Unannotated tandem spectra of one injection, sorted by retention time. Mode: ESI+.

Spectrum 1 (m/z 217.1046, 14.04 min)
62.987;17 | 81.022;22 | 82.943;69 | 91.979;59 | 92.005;9 | 112.991;35 | 113.057;46 | 114.031;16 | 118.076;58 | 140.935;100 | 161.094;46 | 161.907;17 | 175.073;29 | 201.016;90 | 201.052;6 | 217.105;93

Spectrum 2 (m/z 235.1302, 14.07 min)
109.064;100 | 109.102;44 | 109.130;4 | 119.984;37 | 120.046;2 | 125.096;8 | 137.180;9 | 220.144;14 | 230.220;13 | 235.128;51

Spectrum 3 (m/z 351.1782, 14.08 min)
81.069;30 | 100.039;20 | 103.073;32 | 107.058;13 | 111.078;39 | 123.043;12 | 125.057;9 | 127.036;20 | 137.054;7 | 137.135;5 | 165.048;15 | 170.995;15 | 186.126;25 | 200.109;5 | 219.894;6 | 233.116;16 | 235.092;8 | 235.128;46 | 237.891;29 | 251.125;30 | 256.210;6 | 273.105;12 | 277.040;8 | 277.780;6 | 291.154;10 | 291.194;19 | 293.134;16 | 295.095;7 | 295.145;18 | 321.161;16 | 329.193;30 | 330.004;12 | 333.173;7 | 333.268;10 | 335.184;12 | 351.180;100

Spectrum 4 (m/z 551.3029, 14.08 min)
87.026;8 | 143.106;10 | 143.127;2 | 217.099;1 | 259.167;3 | 335.182;4 | 346.065;3 | 351.172;11 | 352.141;12 | 364.073;12 | 367.656;4 | 386.822;2 | 389.774;6 | 398.724;10 | 401.234;15 | 403.116;6 | 403.833;12 | 411.057;3 | 411.231;5 | 428.952;2 | 429.245;4 | 445.115;19 | 449.775;7 | 454.182;3 | 455.372;6 | 473.722;6 | 478.031;2 | 480.887;3 | 486.326;2 | 491.245;2 | 491.281;2 | 493.748;3 | 493.998;3 | 534.021;4 | 534.960;7 | 551.303;100

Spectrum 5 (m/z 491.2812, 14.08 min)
90.974;7 | 164.107;4 | 207.010;6 | 220.936;6 | 235.128;7 | 252.128;8 | 258.851;4 | 354.885;6 | 371.856;5 | 377.188;3 | 391.186;5 | 432.244;4 | 433.200;4 | 442.780;4 | 446.794;6 | 454.957;3 | 458.258;4 | 461.302;3 | 471.905;6 | 473.043;3 | 474.329;3 | 475.267;5 | 477.228;13 | 491.279;100

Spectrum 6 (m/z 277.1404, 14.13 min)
62.021;12 | 109.075;100 | 109.119;5 | 115.006;22 | 115.845;9 | 145.011;6 | 152.170;8 | 154.082;25 | 163.075;47 | 181.122;10 | 183.026;55 | 183.077;3 | 191.048;37 | 215.136;3 | 259.282;11 | 261.142;34

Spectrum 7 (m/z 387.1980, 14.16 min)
80.947;7 | 117.055;5 | 129.086;2 | 136.970;5 | 165.105;2 | 173.080;3 | 175.069;4 | 188.913;5 | 192.073;4 | 195.057;5 | 204.153;2 | 254.858;3 | 255.083;6 | 281.989;2 | 297.132;5 | 300.835;5 | 318.196;6 | 322.877;6 | 324.791;3 | 326.208;2 | 326.293;1 | 353.105;3 | 385.695;2 | 387.197;100

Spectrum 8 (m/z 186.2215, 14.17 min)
68.018;3 | 75.100;41 | 84.958;33 | 96.962;48 | 96.980;9 | 100.956;39 | 100.987;2 | 104.934;19 | 107.085;30 | 114.919;76 | 114.964;6 | 125.092;11 | 130.157;100 | 151.098;14 | 186.219;83

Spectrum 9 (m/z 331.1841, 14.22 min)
90.063;53 | 135.004;57 | 137.041;87 | 140.914;27 | 142.045;8 | 164.920;48 | 186.862;44 | 197.077;45 | 210.183;74 | 218.075;37 | 240.175;39 | 245.104;35 | 257.131;35 | 257.996;24 | 260.832;32 | 260.853;11 | 267.136;100 | 273.163;18 | 273.812;35 | 275.106;29 | 282.953;11 | 286.181;21 | 288.180;46 | 306.164;12 | 313.940;52 | 313.987;7 | 317.135;57 | 317.181;10 | 327.362;14

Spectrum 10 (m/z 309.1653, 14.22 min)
89.062;54 | 89.090;5 | 110.104;20 | 111.044;33 | 112.110;39 | 112.138;5 | 113.057;7 | 121.061;11 | 122.055;15 | 123.040;82 | 124.047;24 | 133.066;11 | 135.076;23 | 137.056;18 | 139.073;89 | 144.098;8 | 151.065;15 | 173.095;38 | 177.090;20 | 181.040;39 | 181.082;17 | 181.097;5 | 188.918;9 | 191.098;18 | 202.127;22 | 213.918;8 | 221.094;11 | 238.111;9 | 240.958;15 | 247.163;17 | 253.137;18 | 277.137;8 | 291.163;6 | 293.170;27 | 294.174;13 | 309.168;100

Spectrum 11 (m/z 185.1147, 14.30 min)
68.085;4 | 72.953;2 | 96.960;17 | 98.962;67 | 99.003;4 | 99.018;2 | 99.032;1 | 99.970;54 | 99.994;24 | 100.039;1 | 100.956;23 | 101.963;10 | 104.891;15 | 123.117;31 | 130.160;100 | 146.083;2 | 172.087;22 | 175.855;4

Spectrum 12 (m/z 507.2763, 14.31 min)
65.037;10 | 81.069;8 | 89.060;12 | 98.919;4 | 121.879;2 | 139.012;5 | 149.056;5 | 207.095;7 | 227.208;3 | 234.041;3 | 245.898;2 | 248.173;9 | 269.088;5 | 275.110;6 | 277.092;2 | 303.967;7 | 309.164;3 | 312.178;3 | 323.263;3 | 349.098;3 | 349.283;7 | 353.187;6 | 379.068;3 | 389.852;5 | 398.250;4 | 399.290;3 | 416.851;8 | 421.313;5 | 441.767;14 | 442.958;2 | 443.733;6 | 449.277;3 | 463.306;3 | 482.309;2 | 493.251;8 | 507.279;100

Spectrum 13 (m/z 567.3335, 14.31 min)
80.949;14 | 82.944;18 | 86.907;10 | 118.092;12 | 153.052;8 | 217.134;6 | 251.119;5 | 264.924;13 | 268.861;2 | 285.151;5 | 288.160;13 | 304.007;2 | 349.134;4 | 351.073;2 | 381.015;15 | 381.219;4 | 400.110;2 | 425.450;2 | 437.294;5 | 446.139;2 | 451.088;2 | 470.669;3 | 470.810;2 | 474.546;3 | 476.903;9 | 488.219;7 | 498.302;6 | 506.778;2 | 509.264;7 | 509.941;5 | 524.266;3 | 526.180;5 | 531.711;3 | 564.237;3 | 567.333;100

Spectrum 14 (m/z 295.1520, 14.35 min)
80.947;76 | 80.985;3 | 90.974;60 | 123.039;100 | 123.842;11 | 141.049;22 | 143.101;19 | 149.057;29 | 177.084;46 | 177.123;4 | 180.053;34 | 185.785;5 | 192.074;38 | 192.101;7 | 203.785;15 | 206.020;13 | 217.072;62 | 217.146;3 | 218.842;27 | 218.871;6 | 218.897;2 | 230.954;42 | 231.034;3 | 232.109;13 | 237.047;50 | 244.969;15 | 252.131;57 | 252.199;3 | 260.873;31 | 266.140;7 | 271.118;24

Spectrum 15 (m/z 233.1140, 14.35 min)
68.980;37 | 84.959;56 | 84.973;16 | 87.946;8 | 100.991;85 | 105.070;36 | 109.099;43 | 110.974;24 | 114.898;90 | 121.029;100 | 121.064;75 | 122.984;89 | 133.099;68 | 133.129;5 | 143.181;7 | 145.015;8 | 145.154;18 | 146.941;10 | 160.881;33 | 170.055;4 | 175.944;18 | 188.109;69 | 189.042;93 | 189.131;3

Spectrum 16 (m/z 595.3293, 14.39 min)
182.029;5 | 190.205;2 | 239.041;12 | 255.059;3 | 278.891;4 | 364.392;2 | 369.835;8 | 380.847;4 | 441.969;3 | 453.189;3 | 462.364;2 | 462.834;2 | 466.148;3 | 479.180;6 | 488.081;3 | 523.310;2 | 530.693;6 | 537.264;7 | 537.321;9 | 538.308;2 | 549.053;2 | 550.510;2 | 551.264;8 | 551.512;3 | 552.895;3 | 566.112;6 | 567.983;3 | 568.861;2 | 577.031;2 | 595.328;100

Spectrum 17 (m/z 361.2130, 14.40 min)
75.047;2 | 82.023;1 | 90.977;4 | 97.066;1 | 99.046;2 | 103.095;6 | 103.114;1 | 137.094;4 | 164.009;2 | 240.882;1 | 245.216;2 | 259.126;1 | 264.758;1 | 267.173;1 | 281.825;3 | 304.967;1 | 317.190;2 | 319.153;1 | 326.243;2 | 334.993;2 | 344.251;3 | 361.218;100

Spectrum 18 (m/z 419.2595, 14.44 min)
80.946;7 | 90.976;5 | 91.052;6 | 93.029;3 | 123.116;3 | 142.155;3 | 194.112;5 | 209.937;4 | 223.093;4 | 231.114;2 | 235.120;3 | 240.063;4 | 248.145;4 | 254.080;8 | 269.263;6 | 271.037;4 | 301.145;5 | 302.195;2 | 318.100;2 | 322.809;6 | 330.153;3 | 331.199;5 | 334.170;2 | 338.814;3 | 348.296;3 | 363.131;3 | 363.173;4 | 375.179;3 | 378.020;4 | 404.194;3 | 419.259;100

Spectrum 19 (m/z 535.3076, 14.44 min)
89.059;8 | 107.040;3 | 207.098;4 | 223.095;3 | 226.951;3 | 255.068;4 | 257.286;3 | 266.217;4 | 284.063;5 | 376.848;3 | 409.175;4 | 422.065;3 | 423.058;4 | 469.182;3 | 472.979;2 | 478.240;4 | 493.251;4 | 502.276;3 | 535.308;100

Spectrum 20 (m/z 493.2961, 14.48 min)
84.080;4 | 90.064;2 | 111.046;2 | 181.048;1 | 184.167;16 | 185.167;1 | 221.112;3 | 226.949;1 | 250.151;3 | 255.151;1 | 288.916;3 | 293.133;1 | 318.879;1 | 321.106;3 | 364.949;1 | 379.099;2 | 384.802;4 | 431.240;1 | 432.772;2 | 446.243;2 | 463.264;3 | 477.093;1 | 490.016;1 | 493.297;100

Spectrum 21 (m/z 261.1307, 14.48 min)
74.089;1 | 84.955;18 | 120.078;18 | 120.104;1 | 121.032;10 | 146.859;38 | 157.870;14 | 157.904;2 | 163.082;57 | 163.147;2 | 183.096;9 | 201.252;5 | 231.103;12 | 240.100;11 | 261.130;100

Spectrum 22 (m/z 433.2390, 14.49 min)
106.085;10 | 107.026;5 | 121.049;2 | 138.062;7 | 154.086;3 | 155.066;4 | 155.105;5 | 165.125;7 | 241.078;12 | 269.099;3 | 277.105;5 | 278.146;5 | 285.870;6 | 297.042;4 | 298.899;2 | 317.314;2 | 331.147;3 | 337.748;2 | 342.863;3 | 343.914;2 | 346.894;2 | 366.439;2 | 375.232;6 | 389.142;3 | 415.212;4 | 418.247;5 | 424.210;3 | 433.237;100

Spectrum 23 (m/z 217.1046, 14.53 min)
79.053;9 | 80.948;100 | 80.972;8 | 80.987;4 | 94.901;24 | 99.043;31 | 122.968;9 | 139.074;37 | 139.114;3 | 143.000;36 | 143.065;2 | 145.099;9 | 159.197;16 | 163.013;33 | 213.760;17 | 217.106;80

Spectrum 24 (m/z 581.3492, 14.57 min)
80.053;2 | 89.060;3 | 131.072;1 | 207.099;2 | 217.082;2 | 303.973;1 | 309.118;1 | 312.758;1 | 378.093;1 | 409.182;1 | 435.196;1 | 444.950;1 | 494.764;1 | 510.398;1 | 524.067;1 | 536.100;1 | 578.913;1 | 581.350;100

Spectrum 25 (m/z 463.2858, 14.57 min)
87.044;5 | 95.049;5 | 160.037;7 | 237.138;5 | 289.083;6 | 338.221;5 | 339.124;1 | 344.078;1 | 350.959;9 | 356.121;3 | 376.821;2 | 385.789;5 | 398.834;2 | 405.860;1 | 406.142;4 | 406.176;1 | 418.241;7 | 446.215;7 | 460.791;3 | 461.707;2 | 461.757;1 | 463.285;100

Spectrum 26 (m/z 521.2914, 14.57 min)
90.973;4 | 96.062;13 | 162.065;3 | 195.093;6 | 195.194;2 | 205.929;1 | 220.041;5 | 223.067;7 | 258.940;7 | 265.035;7 | 281.080;7 | 322.885;5 | 329.380;3 | 329.848;4 | 346.146;14 | 365.763;2 | 378.020;8 | 381.128;13 | 381.170;2 | 385.159;3 | 389.809;5 | 398.201;3 | 403.264;2 | 404.956;9 | 416.016;2 | 434.000;9 | 435.056;5 | 441.773;4 | 477.248;2 | 489.173;3 | 491.283;9 | 501.570;7 | 505.353;2 | 521.291;100

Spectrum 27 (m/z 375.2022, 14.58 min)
62.982;66 | 91.052;25 | 109.077;32 | 112.042;51 | 159.981;25 | 170.113;72 | 177.164;54 | 177.193;10 | 184.897;12 | 186.133;31 | 240.921;12 | 245.076;7 | 255.822;28 | 255.964;100 | 262.929;9 | 267.248;19 | 277.186;11 | 279.255;8 | 287.159;23 | 287.277;8 | 287.912;10 | 288.287;9 | 303.163;36 | 315.821;31 | 317.167;12 | 318.247;21 | 335.029;51 | 343.208;38 | 348.663;49 | 357.167;33 | 357.203;7 | 360.174;12

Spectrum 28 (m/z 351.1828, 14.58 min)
60.080;42 | 81.057;34 | 90.974;22 | 99.079;48 | 103.012;58 | 128.052;26 | 131.059;32 | 136.075;36 | 136.951;25 | 144.097;20 | 149.024;51 | 160.129;32 | 178.057;39 | 181.078;54 | 182.082;20 | 216.019;35 | 233.125;39 | 234.113;59 | 235.128;53 | 247.063;55 | 251.122;28 | 259.134;21 | 263.956;33 | 265.073;51 | 275.103;43 | 277.143;42 | 293.131;21 | 293.178;42 | 295.151;41 | 316.156;24 | 316.177;30 | 319.146;39 | 321.129;26 | 333.205;36 | 335.181;23 | 351.182;100

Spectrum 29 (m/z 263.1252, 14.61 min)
80.946;17 | 85.063;20 | 113.058;20 | 125.020;23 | 125.048;2 | 140.047;2 | 161.093;24 | 175.106;5 | 175.138;1 | 176.924;12 | 176.956;2 | 201.123;26 | 205.035;2 | 205.082;100 | 205.151;3 | 205.195;2 | 207.108;3 | 210.852;4 | 219.177;17 | 219.217;2 | 230.952;7 | 263.122;55

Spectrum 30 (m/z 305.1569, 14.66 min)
69.033;7 | 82.073;7 | 87.042;14 | 114.037;1 | 151.072;6 | 157.109;2 | 160.863;13 | 160.887;2 | 173.064;15 | 188.071;14 | 189.085;6 | 191.030;11 | 191.089;1 | 200.893;2 | 221.886;5 | 245.058;10 | 245.114;11 | 245.908;1 | 246.236;5 | 258.036;1 | 275.160;3 | 289.138;7 | 289.154;4 | 305.156;100

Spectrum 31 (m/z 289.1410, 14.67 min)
98.985;39 | 99.028;3 | 100.111;30 | 109.067;21 | 109.099;2 | 110.104;21 | 147.134;9 | 157.895;20 | 191.122;49 | 201.124;8 | 244.142;21 | 248.032;23 | 248.079;1 | 289.143;100

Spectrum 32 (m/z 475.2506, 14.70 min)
80.947;1 | 109.102;1 | 155.028;1 | 190.010;1 | 194.933;1 | 238.129;1 | 272.938;1 | 309.806;2 | 331.167;1 | 361.369;1 | 363.780;1 | 371.746;1 | 371.787;1 | 376.208;1 | 385.803;1 | 391.152;1 | 413.119;2 | 415.068;1 | 418.220;1 | 418.926;1 | 419.214;1 | 431.237;1 | 446.269;1 | 457.175;1 | 459.194;1 | 460.981;1 | 475.250;100

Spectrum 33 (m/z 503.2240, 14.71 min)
77.017;26 | 80.946;3 | 82.944;3 | 87.042;3 | 108.989;4 | 185.036;3 | 193.044;6 | 197.116;7 | 224.936;3 | 235.077;38 | 236.081;19 | 254.850;5 | 279.119;3 | 307.146;6 | 315.089;7 | 320.078;4 | 321.876;7 | 335.112;3 | 343.132;4 | 365.032;4 | 369.833;4 | 375.197;4 | 375.805;4 | 396.986;3 | 399.221;8 | 400.719;2 | 431.948;3 | 441.952;8 | 444.190;5 | 447.160;100 | 447.250;2 | 447.839;3 | 448.166;19 | 449.163;10 | 450.156;3 | 503.222;13

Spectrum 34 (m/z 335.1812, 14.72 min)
60.079;16 | 69.067;14 | 80.946;12 | 122.974;12 | 141.014;14 | 173.135;9 | 187.112;5 | 202.159;9 | 203.138;6 | 222.925;4 | 230.138;6 | 232.834;9 | 237.124;13 | 237.955;5 | 238.910;3 | 251.930;2 | 263.084;12 | 267.042;5 | 271.848;2 | 273.167;2 | 279.153;8 | 279.756;4 | 281.839;11 | 290.147;8 | 297.823;2 | 305.166;4 | 317.257;2 | 317.935;2 | 319.200;3 | 335.181;100

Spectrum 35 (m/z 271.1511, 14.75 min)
83.047;84 | 83.085;9 | 84.960;92 | 86.067;55 | 89.051;18 | 90.976;92 | 91.002;15 | 91.013;4 | 93.100;8 | 139.073;12 | 145.015;50 | 145.040;6 | 165.871;55 | 182.933;42 | 238.928;48 | 238.991;3 | 251.109;100 | 251.185;6 | 254.768;61

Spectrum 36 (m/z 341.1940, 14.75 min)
89.056;3 | 90.977;4 | 123.041;16 | 133.084;13 | 142.157;9 | 151.113;20 | 151.162;1 | 158.079;6 | 173.089;2 | 184.115;1 | 187.107;22 | 187.134;4 | 187.161;1 | 213.051;15 | 220.094;3 | 232.105;11 | 241.101;19 | 257.979;2 | 265.215;2 | 269.133;4 | 269.699;2 | 270.011;7 | 317.202;3 | 325.114;7 | 326.795;2 | 341.194;100

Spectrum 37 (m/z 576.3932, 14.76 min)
85.064;27 | 89.060;100 | 97.064;27 | 99.078;11 | 131.108;39 | 133.083;61 | 141.088;30 | 141.125;40 | 143.105;31 | 151.097;10 | 157.125;6 | 177.110;25 | 188.132;13 | 222.231;8 | 235.151;8 | 253.162;12 | 261.171;13 | 263.999;10 | 297.191;16 | 322.165;8 | 414.276;11 | 416.820;20 | 422.716;10 | 429.202;13 | 429.222;7 | 437.230;13 | 439.204;6 | 443.190;14 | 461.109;10 | 478.224;6 | 484.233;7 | 500.796;9 | 531.983;7 | 559.369;77 | 560.365;12 | 561.503;8

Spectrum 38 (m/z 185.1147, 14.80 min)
71.084;46 | 74.096;84 | 79.052;8 | 84.958;27 | 98.960;100 | 99.006;2 | 99.024;3 | 99.962;10 | 99.976;5 | 100.955;64 | 101.022;10 | 102.968;57 | 103.013;3 | 130.158;38 | 132.871;6 | 136.985;18 | 137.833;8

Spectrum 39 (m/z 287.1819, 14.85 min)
90.976;24 | 91.013;1 | 93.031;14 | 93.058;2 | 104.069;14 | 106.086;25 | 106.113;2 | 111.004;8 | 128.872;11 | 165.022;10 | 168.061;10 | 181.971;2 | 201.120;6 | 202.127;18 | 204.097;10 | 231.144;4 | 241.261;1 | 243.138;8 | 244.917;1 | 283.703;3 | 287.185;100

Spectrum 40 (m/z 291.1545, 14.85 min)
71.016;13 | 85.064;62 | 110.060;94 | 110.077;22 | 125.020;22 | 135.042;44 | 135.065;9 | 137.059;39 | 139.073;39 | 141.090;47 | 155.066;27 | 160.134;66 | 164.829;11 | 174.866;17 | 177.086;32 | 178.083;42 | 180.100;33 | 187.113;42 | 187.785;27 | 214.080;19 | 217.809;9 | 217.858;36 | 217.977;10 | 233.076;100 | 233.115;85 | 234.151;14 | 235.128;65 | 236.158;72 | 240.882;11 | 248.102;24 | 248.198;59 | 251.160;37 | 261.151;30 | 274.174;24 | 275.157;45 | 291.151;21

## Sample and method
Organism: Homo sapiens
Instrument: 6540 Q-TOF LC/MS
Study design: Human MAIT cells from healthy donors were stimulated for 16 h with cytokines (IL-12/IL-18), anti-CD3/CD28 antibodies or both, and compared with unstimulated cells. The study asks how TCR-dependent and TCR-independent stimulation change the intracellular metabolome.
Sample: time: 16 h; treatment: unstimulated control; material: MAIT cells (CD161+ TCR Va7.2+), intracellular extract
Data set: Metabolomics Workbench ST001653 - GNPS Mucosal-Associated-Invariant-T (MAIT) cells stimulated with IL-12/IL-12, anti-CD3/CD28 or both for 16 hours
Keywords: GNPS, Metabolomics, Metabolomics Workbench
